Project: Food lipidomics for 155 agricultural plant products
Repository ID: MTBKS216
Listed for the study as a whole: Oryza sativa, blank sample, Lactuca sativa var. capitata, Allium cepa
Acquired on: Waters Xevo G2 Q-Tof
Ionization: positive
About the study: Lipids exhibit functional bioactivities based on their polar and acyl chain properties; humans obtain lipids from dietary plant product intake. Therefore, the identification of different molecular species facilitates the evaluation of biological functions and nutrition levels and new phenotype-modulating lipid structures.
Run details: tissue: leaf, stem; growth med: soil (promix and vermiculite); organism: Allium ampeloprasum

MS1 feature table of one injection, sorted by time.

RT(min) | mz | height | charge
2.30 | 147.930 | 7.5e2 | -
2.30 | 721.485 | 5.3e2 | -
2.30 | 693.444 | 4.8e2 | -
2.32 | 767.508 | 8.3e2 | -
2.32 | 802.515 | 6.5e2 | -
2.32 | 269.175 | 3.3e2 | -
2.32 | 675.459 | 2.8e2 | -
2.33 | 547.397 | 1.4e3 | -
2.33 | 691.441 | 9.2e2 | -
2.33 | 740.488 | 7.5e2 | 1
2.33 | 768.497 | 6.1e2 | -
2.33 | 585.419 | 2.7e2 | -
2.33 | 674.438 | 2.7e2 | -
2.33 | 593.279 | 1.1e3 | -
2.33 | 773.497 | 7.3e2 | -
2.33 | 676.469 | 6.3e2 | -
2.33 | 647.455 | 5.1e2 | -
2.34 | 271.275 | 5.1e2 | -
2.34 | 144.983 | 3.6e2 | -
2.36 | 991.568 | 2.9e2 | -
2.37 | 581.400 | 6.4e2 | -
2.37 | 678.434 | 5.3e2 | -
2.37 | 827.500 | 4.8e2 | -
2.38 | 580.395 | 9.0e2 | -
2.38 | 541.388 | 9.0e2 | 1
2.38 | 987.618 | 7.0e2 | -
2.38 | 723.462 | 5.8e2 | -
2.39 | 722.442 | 8.7e2 | -
2.39 | 524.371 | 5.6e2 | -
2.39 | 207.162 | 3.0e2 | -
2.40 | 604.442 | 6.2e2 | -
2.40 | 777.486 | 6.0e2 | -
2.40 | 190.956 | 5.7e2 | -
2.40 | 167.109 | 3.4e2 | -
2.41 | 824.553 | 6.0e2 | -
2.41 | 714.502 | 3.7e2 | -
2.41 | 171.148 | 3.5e2 | -
2.43 | 766.437 | 6.8e2 | -
2.44 | 985.610 | 4.4e2 | -
2.45 | 792.526 | 4.9e2 | -
2.45 | 625.439 | 4.7e2 | -
2.48 | 696.484 | 1.2e3 | 1
2.48 | 984.604 | 6.4e2 | -
2.48 | 313.279 | 2.8e2 | -
2.51 | 629.448 | 2.8e2 | -
2.52 | 491.349 | 5.0e2 | -
2.52 | 233.155 | 3.6e2 | -
2.52 | 509.361 | 3.1e2 | -
2.54 | 802.515 | 7.8e2 | 1
2.54 | 816.564 | 5.0e2 | -
2.54 | 371.103 | 3.3e2 | -
2.56 | 167.106 | 8.4e2 | -
2.56 | 775.509 | 4.7e2 | -
2.56 | 660.462 | 3.6e2 | -
2.58 | 757.473 | 5.9e2 | -
2.58 | 773.471 | 4.0e2 | -
2.58 | 646.424 | 3.6e2 | -
2.58 | 728.478 | 3.1e2 | -
2.58 | 690.479 | 3.0e2 | -
2.59 | 823.544 | 1.1e3 | -
2.59 | 627.463 | 9.7e2 | -
2.59 | 170.130 | 5.6e2 | -
2.59 | 609.447 | 5.0e2 | -
2.59 | 515.369 | 2.8e2 | -
2.61 | 831.521 | 7.4e2 | -
2.61 | 808.479 | 7.0e2 | -
2.61 | 619.424 | 6.8e2 | -
2.61 | 771.482 | 4.8e2 | -
2.61 | 625.457 | 4.7e2 | -
2.61 | 790.515 | 4.5e2 | -
2.61 | 190.955 | 4.3e2 | -
2.61 | 866.592 | 3.6e2 | -
2.61 | 391.289 | 2.8e2 | -
2.63 | 1077.570 | 1.3e3 | -
2.63 | 840.533 | 6.4e2 | -
2.63 | 271.275 | 6.2e2 | -
2.63 | 169.090 | 4.6e2 | -
2.63 | 623.407 | 4.2e2 | -
2.63 | 789.517 | 3.5e2 | -
2.65 | 643.467 | 4.7e2 | -
2.67 | 766.501 | 7.2e2 | -
2.67 | 791.544 | 5.5e2 | -
2.68 | 221.156 | 1.4e3 | 1
2.68 | 986.602 | 1.3e3 | -
2.70 | 971.610 | 9.4e2 | -
2.70 | 605.443 | 6.8e2 | -
2.70 | 827.511 | 6.7e2 | -
2.70 | 1073.223 | 5.2e2 | -
2.70 | 193.160 | 4.6e2 | -
2.70 | 987.619 | 4.4e2 | -
2.70 | 209.158 | 4.0e2 | -
2.71 | 968.593 | 1.5e3 | -
2.71 | 750.497 | 4.6e2 | -
2.71 | 149.020 | 3.0e2 | -
2.73 | 328.319 | 7.1e2 | -
2.73 | 733.454 | 7.0e2 | -
2.73 | 581.401 | 5.2e2 | -
2.73 | 118.087 | 4.5e2 | -
2.73 | 973.544 | 4.2e2 | -
2.73 | 825.528 | 4.0e2 | -
2.73 | 964.614 | 2.8e2 | -
2.75 | 975.553 | 7.9e2 | -
2.75 | 814.550 | 5.7e2 | -
2.75 | 643.454 | 4.2e2 | -
2.75 | 690.506 | 3.8e2 | -
2.75 | 702.476 | 3.2e2 | -
2.76 | 842.554 | 1.3e3 | -
2.79 | 757.460 | 1.1e3 | -
2.82 | 826.560 | 1.0e3 | 1
2.82 | 815.544 | 5.5e2 | -
2.83 | 193.163 | 7.3e2 | -
2.83 | 820.520 | 2.7e2 | -
2.85 | 1072.896 | 7.7e2 | -
2.85 | 520.355 | 7.0e2 | -
2.85 | 170.132 | 5.8e2 | -
2.85 | 789.545 | 4.8e2 | -
2.85 | 421.287 | 4.4e2 | -
2.86 | 1071.554 | 1.1e3 | -
2.86 | 789.503 | 8.1e2 | -
2.86 | 420.792 | 8.0e2 | 2
2.86 | 568.424 | 6.0e2 | -
2.86 | 175.150 | 5.1e2 | -
2.86 | 830.538 | 5.1e2 | -
2.86 | 823.561 | 4.4e2 | -
2.87 | 491.358 | 9.8e2 | -
2.87 | 970.604 | 8.8e2 | -
2.87 | 743.485 | 8.1e2 | -
2.87 | 433.803 | 4.7e2 | -
2.87 | 601.228 | 3.1e2 | -
2.88 | 782.547 | 5.2e2 | -
2.88 | 760.481 | 4.7e2 | -
2.90 | 636.418 | 3.0e2 | -
2.91 | 971.605 | 6.0e2 | -
2.91 | 666.481 | 5.9e2 | -
2.91 | 659.482 | 4.0e2 | -
2.91 | 434.299 | 2.7e2 | -
2.91 | 600.319 | 2.7e2 | -
2.92 | 818.551 | 1.5e3 | -
2.92 | 820.557 | 3.8e2 | -
2.92 | 792.529 | 3.2e2 | -
2.92 | 690.498 | 2.9e2 | -
2.93 | 829.509 | 1.3e3 | 1
2.93 | 794.535 | 9.1e2 | -
2.93 | 190.959 | 7.6e2 | -
2.93 | 188.960 | 7.2e2 | -
2.93 | 241.205 | 3.1e2 | -
2.95 | 849.585 | 1.2e3 | -
2.95 | 812.541 | 1.2e3 | -
2.95 | 797.546 | 1.1e3 | -
2.95 | 847.566 | 8.9e2 | -
2.95 | 147.933 | 7.6e2 | -
2.95 | 821.536 | 3.2e2 | -
2.95 | 756.489 | 2.9e2 | -
2.98 | 796.516 | 8.6e2 | -
2.98 | 828.565 | 3.5e2 | -
2.99 | 849.579 | 8.0e2 | -
2.99 | 848.585 | 7.5e2 | -
2.99 | 795.545 | 6.6e2 | -
2.99 | 171.148 | 3.4e2 | -
3.00 | 170.129 | 8.1e2 | -
3.00 | 601.297 | 7.0e2 | -
3.00 | 821.566 | 4.1e2 | -
3.01 | 794.513 | 7.3e2 | -
3.01 | 429.796 | 3.5e2 | -
3.01 | 434.283 | 3.1e2 | -
3.02 | 442.296 | 5.1e2 | -
3.02 | 207.161 | 3.4e2 | -
3.04 | 568.416 | 1.4e3 | 1
3.04 | 190.958 | 7.6e2 | -
3.04 | 812.556 | 5.0e2 | -
3.04 | 587.464 | 3.6e2 | -
3.06 | 617.424 | 8.6e2 | -
3.06 | 433.799 | 7.3e2 | -
3.06 | 441.787 | 6.5e2 | -
3.06 | 190.955 | 5.8e2 | -
3.06 | 840.531 | 5.6e2 | -
3.06 | 828.542 | 4.1e2 | -
3.06 | 842.536 | 3.2e2 | -
3.06 | 761.511 | 2.7e2 | -
3.08 | 181.123 | 1.2e3 | -
3.08 | 147.933 | 1.0e3 | -
3.08 | 946.610 | 9.3e2 | -
3.08 | 351.267 | 8.7e2 | -
3.08 | 411.786 | 8.7e2 | -
3.08 | 421.776 | 8.2e2 | -
3.08 | 443.304 | 6.0e2 | -
3.08 | 948.628 | 5.6e2 | 1
3.08 | 142.029 | 3.3e2 | -
3.10 | 413.787 | 1.4e3 | -
3.10 | 251.129 | 3.7e2 | -
3.12 | 191.072 | 1.5e3 | -
3.12 | 815.556 | 9.3e2 | -
3.12 | 261.151 | 7.9e2 | -
3.12 | 780.543 | 4.9e2 | -
3.12 | 827.563 | 4.4e2 | -
3.12 | 783.551 | 4.0e2 | -
3.12 | 412.281 | 3.9e2 | -
3.12 | 144.983 | 2.9e2 | -
3.14 | 611.476 | 6.6e2 | -
3.14 | 170.134 | 5.4e2 | -
3.15 | 822.570 | 1.2e3 | 1
3.15 | 776.534 | 1.1e3 | -
3.15 | 424.793 | 9.1e2 | 2
3.15 | 772.540 | 7.7e2 | -
3.15 | 836.576 | 7.6e2 | -
3.15 | 566.415 | 7.1e2 | -
3.15 | 817.560 | 4.7e2 | -
3.17 | 848.573 | 1.3e3 | -
3.17 | 629.478 | 8.6e2 | -
3.17 | 594.462 | 6.1e2 | -
3.17 | 614.495 | 5.1e2 | -
3.17 | 825.567 | 5.0e2 | -
3.17 | 612.464 | 4.9e2 | -
3.17 | 530.439 | 4.4e2 | -
3.19 | 816.537 | 1.3e3 | -
3.19 | 338.758 | 1.0e3 | -
3.19 | 947.406 | 5.7e2 | -
3.19 | 823.552 | 5.5e2 | -
3.19 | 714.518 | 3.6e2 | -
3.20 | 408.771 | 1.3e3 | 2
3.20 | 429.792 | 9.1e2 | 2
3.20 | 188.965 | 7.8e2 | -
3.20 | 788.557 | 6.6e2 | -
3.20 | 442.801 | 5.0e2 | -
3.20 | 755.503 | 5.0e2 | -
3.20 | 757.516 | 3.1e2 | -
3.20 | 582.404 | 2.8e2 | -
3.20 | 758.473 | 2.8e2 | -
3.22 | 410.276 | 9.9e2 | -
3.22 | 149.932 | 9.1e2 | -
3.22 | 783.523 | 7.2e2 | -
3.22 | 872.513 | 6.4e2 | -
3.22 | 595.462 | 4.9e2 | -
3.22 | 770.519 | 3.6e2 | -
3.24 | 409.780 | 1.4e3 | -
3.24 | 852.591 | 1.1e3 | -
3.24 | 861.475 | 1.0e3 | -
3.24 | 754.514 | 6.5e2 | -
3.24 | 787.547 | 4.8e2 | -
3.25 | 926.577 | 1.1e3 | -
3.25 | 852.578 | 8.0e2 | -
3.25 | 170.128 | 5.5e2 | -
3.25 | 842.552 | 4.2e2 | -
3.25 | 129.104 | 3.6e2 | -
3.26 | 796.533 | 1.1e3 | -
3.26 | 411.784 | 3.5e2 | -
3.27 | 385.374 | 4.1e2 | -
3.27 | 587.419 | 3.1e2 | -
3.27 | 759.543 | 2.9e2 | -
3.27 | 796.563 | 1.1e3 | -
3.27 | 812.595 | 1.0e3 | -
3.27 | 602.437 | 6.4e2 | -
3.27 | 853.585 | 3.6e2 | -
3.27 | 799.588 | 3.5e2 | -
3.27 | 774.540 | 1.3e3 | -
3.27 | 777.540 | 8.1e2 | -
3.27 | 849.534 | 7.9e2 | -
3.27 | 714.498 | 4.6e2 | -
3.27 | 334.770 | 4.4e2 | -
3.27 | 838.566 | 3.8e2 | -
3.28 | 800.554 | 1.1e3 | -
3.28 | 188.961 | 7.1e2 | -
3.28 | 953.562 | 5.1e2 | -
3.28 | 322.768 | 3.8e2 | -
3.28 | 751.539 | 1.1e3 | -
3.28 | 690.502 | 8.3e2 | -
3.28 | 423.298 | 7.6e2 | -
3.28 | 802.561 | 7.4e2 | 1
3.28 | 171.149 | 4.1e2 | -
3.29 | 774.565 | 1.3e3 | -
3.29 | 786.560 | 1.1e3 | -
3.29 | 796.549 | 1.0e3 | -
3.29 | 756.526 | 8.7e2 | -
3.29 | 190.961 | 8.5e2 | -
3.29 | 791.544 | 7.9e2 | -
3.29 | 667.432 | 5.0e2 | -
3.29 | 371.319 | 5.0e2 | -
3.29 | 829.604 | 3.8e2 | -
3.29 | 413.281 | 3.2e2 | -
3.29 | 566.382 | 2.9e2 | -
3.29 | 430.808 | 9.6e2 | -
3.30 | 602.428 | 7.1e2 | -
3.30 | 825.565 | 5.0e2 | -
3.30 | 783.556 | 3.7e2 | -
3.30 | 1431.871 | 3.3e2 | -
3.31 | 811.572 | 1.4e3 | -
3.31 | 779.533 | 1.0e3 | 1
3.31 | 767.470 | 8.8e2 | -
3.31 | 793.538 | 8.7e2 | -
3.31 | 413.801 | 7.2e2 | -
3.31 | 814.535 | 3.2e2 | -
3.31 | 780.504 | 3.2e2 | -
3.33 | 779.517 | 1.3e3 | -
3.33 | 794.548 | 9.3e2 | -
3.33 | 828.576 | 8.6e2 | -
3.33 | 321.316 | 7.5e2 | -
3.33 | 118.088 | 4.6e2 | -
3.33 | 842.530 | 3.3e2 | -
3.33 | 184.074 | 3.0e2 | -
3.33 | 613.486 | 3.0e2 | -
3.34 | 818.547 | 1.2e3 | -
3.34 | 190.959 | 7.7e2 | -
3.34 | 688.491 | 5.9e2 | -
3.34 | 816.521 | 5.9e2 | -
3.34 | 566.413 | 2.7e2 | -
3.38 | 952.593 | 1.4e3 | -
3.38 | 599.429 | 1.0e3 | -
3.38 | 392.282 | 1.0e3 | -
3.38 | 167.038 | 7.2e2 | -
3.38 | 149.934 | 7.1e2 | -
3.38 | 820.520 | 7.0e2 | -
3.41 | 170.132 | 5.1e2 | -
3.41 | 715.498 | 4.7e2 | -
3.44 | 818.557 | 1.3e3 | 1
3.44 | 121.103 | 6.4e2 | -
3.44 | 241.199 | 5.6e2 | -
3.45 | 827.605 | 1.4e3 | -
3.45 | 430.317 | 1.3e3 | -
3.45 | 267.212 | 1.2e3 | -
3.45 | 819.554 | 9.0e2 | -
3.45 | 147.117 | 7.3e2 | -
3.48 | 392.773 | 1.5e3 | -
3.48 | 770.507 | 7.9e2 | -
3.48 | 188.961 | 4.5e2 | -
3.55 | 852.550 | 1.3e3 | -
3.55 | 808.552 | 7.1e2 | -
3.58 | 774.522 | 1.1e3 | -
3.58 | 848.549 | 5.3e2 | -
3.62 | 738.507 | 1.0e3 | -
3.62 | 804.543 | 8.3e2 | -
3.62 | 806.564 | 6.1e2 | -
3.65 | 411.784 | 6.8e2 | -
3.69 | 147.930 | 6.9e2 | -
3.73 | 880.599 | 5.9e2 | -
3.76 | 878.588 | 7.2e2 | -
3.80 | 1487.020 | 1.5e3 | -
3.80 | 781.457 | 1.2e3 | -
3.80 | 927.547 | 4.3e2 | -
3.84 | 601.514 | 1.2e3 | -
3.84 | 780.680 | 6.5e2 | -
3.87 | 601.524 | 1.5e3 | -
3.90 | 552.423 | 3.9e2 | -
3.95 | 761.526 | 9.2e2 | -
3.98 | 184.074 | 1.2e3 | -
3.98 | 1520.091 | 1.1e3 | -
4.02 | 880.589 | 1.3e3 | -
4.02 | 1526.072 | 1.2e3 | -
4.05 | 188.957 | 6.6e2 | -
4.05 | 718.554 | 5.8e2 | -
4.09 | 603.526 | 1.3e3 | -
4.09 | 754.527 | 7.3e2 | -
4.09 | 903.571 | 6.3e2 | -
4.12 | 1445.054 | 1.1e3 | -
4.12 | 414.305 | 6.0e2 | -
4.12 | 757.695 | 3.3e2 | -
4.16 | 1473.088 | 8.7e2 | -
4.16 | 574.484 | 6.1e2 | -
4.16 | 894.555 | 3.4e2 | -
4.20 | 1563.142 | 7.6e2 | -
4.20 | 966.599 | 5.3e2 | -
4.23 | 952.593 | 8.0e2 | -
4.23 | 903.553 | 5.9e2 | -
4.23 | 912.670 | 5.9e2 | -
4.23 | 922.591 | 4.3e2 | -
4.27 | 758.322 | 5.3e2 | -
4.30 | 747.599 | 7.3e2 | -
4.33 | 826.584 | 1.4e3 | -
4.37 | 868.644 | 6.0e2 | -
4.37 | 936.568 | 3.0e2 | -
4.41 | 826.614 | 9.6e2 | -
4.41 | 733.545 | 6.1e2 | -
4.41 | 796.538 | 5.4e2 | -
4.41 | 904.557 | 3.6e2 | -
4.44 | 965.592 | 8.9e2 | -
4.44 | 793.565 | 2.7e2 | -
4.48 | 568.427 | 1.4e3 | -
4.48 | 903.648 | 5.4e2 | -
4.51 | 765.622 | 3.6e2 | -
4.55 | 335.260 | 1.4e3 | -
4.55 | 891.560 | 1.3e3 | -
4.55 | 147.931 | 6.5e2 | -
4.55 | 413.803 | 4.1e2 | -
4.55 | 948.584 | 4.0e2 | -
4.55 | 921.576 | 3.5e2 | -
4.58 | 988.695 | 8.6e2 | -
4.58 | 787.476 | 8.4e2 | -
4.58 | 935.559 | 6.9e2 | -
4.58 | 1546.169 | 6.4e2 | -
4.61 | 975.568 | 5.0e2 | -
4.61 | 1545.156 | 3.4e2 | -
4.66 | 712.498 | 5.1e2 | -
4.68 | 784.667 | 1.2e3 | -
4.68 | 749.624 | 9.7e2 | 1
4.68 | 1007.639 | 9.3e2 | 1
4.68 | 947.574 | 3.4e2 | -
4.68 | 961.602 | 2.8e2 | -
4.72 | 690.517 | 6.4e2 | 1
4.72 | 553.446 | 3.5e2 | -
4.75 | 888.582 | 1.1e3 | -
4.75 | 190.958 | 7.5e2 | -
